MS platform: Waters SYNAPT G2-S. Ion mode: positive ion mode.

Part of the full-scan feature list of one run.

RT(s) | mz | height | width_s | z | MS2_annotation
101 | 778.5356 | 3.6e4 | 14 | 1 |
101 | 788.5183 | 1.4e4 | 21 | - |
101 | 800.6125 | 1.0e4 | 18 | 1 |
101 | 816.6305 | 9.6e3 | 23 | - |
101 | 794.5058 | 7.0e3 | 26 | - |
101 | 847.5446 | 5.0e3 | 21 | - |
104 | 758.5672 | 7.0e6 | 14 | 1 | C42H81NO8P+
104 | 760.5799 | 3.7e6 | 14 | 1 | PC 34:1, C42H82NO8P [M+H]+
104 | 764.5200 | 6.2e5 | 14 | 1 |
104 | 756.5512 | 5.6e5 | 14 | 1 |
104 | 768.5508 | 4.6e5 | 14 | 1 |
104 | 766.5328 | 2.3e5 | 14 | 1 |
104 | 732.5506 | 1.6e5 | 25 | 1 |
104 | 623.5010 | 1.2e5 | 18 | 1 |
104 | 734.5655 | 1.2e5 | 13 | 1 |
104 | 796.5224 | 8.9e4 | 14 | 1 |
104 | 744.5506 | 7.1e4 | 21 | 1 |
104 | 772.5810 | 5.2e4 | 14 | 1 |
104 | 742.5324 | 4.7e4 | 13 | 1 |
104 | 798.5349 | 4.4e4 | 26 | - |
104 | 651.5314 | 4.3e4 | 23 | 1 |
104 | 746.5650 | 3.6e4 | 21 | - |
104 | 730.5352 | 3.3e4 | 13 | 1 |
104 | 754.5351 | 3.2e4 | 14 | 1 |
104 | 738.5036 | 2.2e4 | 13 | 1 |
104 | 762.5038 | 2.1e4 | 18 | - |
104 | 774.5944 | 2.0e4 | 23 | - |
104 | 124.9998 | 1.9e4 | 23 | - |
104 | 824.5569 | 1.8e4 | 18 | 1 |
104 | 746.6030 | 9.8e3 | 23 | - |
104 | 748.5745 | 6.3e3 | 18 | - |
104 | 800.5427 | 4.5e3 | 26 | - |
104 | 720.5867 | 4.4e3 | 18 | - |
110 | 496.3384 | 4.5e6 | 14 | - | LPC 16:0, C24H50NO7P [M+H]+
110 | 184.0734 | 6.3e5 | 23 | 1 |
110 | 627.5320 | 6.0e5 | 18 | 1 |
110 | 599.5011 | 1.2e5 | 18 | 1 |
110 | 385.2726 | 8.4e4 | 14 | - |
110 | 625.5153 | 8.3e4 | 23 | 1 |
110 | 812.5404 | 6.3e4 | 14 | - |
